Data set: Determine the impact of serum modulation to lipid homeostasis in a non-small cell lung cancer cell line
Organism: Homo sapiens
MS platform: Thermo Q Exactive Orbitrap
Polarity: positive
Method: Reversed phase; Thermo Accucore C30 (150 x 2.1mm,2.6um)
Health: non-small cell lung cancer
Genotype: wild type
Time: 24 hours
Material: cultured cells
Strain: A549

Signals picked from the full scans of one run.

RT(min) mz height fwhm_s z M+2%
20.18 787.670 2.5e7 10 1 29
20.18 816.649 3.2e6 12 1 36
20.19 819.658 2.2e6 14 1 73
20.19 809.652 2.0e6 10 1 22
20.30 631.604 1.2e7 5 1 7
20.30 636.559 5.0e6 5 1 8
20.30 596.567 1.8e6 5 1 7
20.35 816.702 6.1e6 10 - -
20.45 593.599 7.5e6 6 1 7
20.45 827.701 1.3e6 11 - -
20.46 1054.300 1.3e7 6 1 101
20.47 790.689 1.2e6 11 - -
20.54 508.546 2.1e6 5 1 4
20.59 831.696 2.4e6 10 1 25
20.62 801.686 5.3e6 12 1 22
20.63 828.694 4.1e6 5 1 13
20.63 834.713 3.1e6 5 1 54
20.65 614.572 1.7e6 7 1 11
20.65 617.582 1.5e6 5 1 42
20.66 643.598 2.5e6 6 1 36
20.68 655.673 1.2e7 5 1 9
20.68 637.663 4.6e6 5 1 7
20.69 677.655 3.8e6 6 1 9
20.70 648.629 2.8e6 6 1 42
20.73 1129.318 1.2e7 5 1 66
20.73 1128.318 1.1e7 5 - -
20.85 841.716 2.8e6 11 1 24
20.89 873.704 1.3e6 12 - -
20.93 815.701 4.1e7 11 1 34
20.93 819.713 6.7e6 10 1 63
20.93 837.682 3.1e6 10 1 34
20.93 823.726 3.1e6 10 1 89
20.93 827.740 2.3e6 9 1 56
20.97 1202.335 1.1e7 6 1 -
21.17 1276.355 8.1e6 5 1 -
21.20 536.577 1.8e6 5 1 6
21.29 565.605 2.6e6 5 1 6
21.30 642.603 1.2e6 6 1 10
21.38 1351.374 8.1e6 6 1 81
21.38 1350.374 5.8e6 6 - -
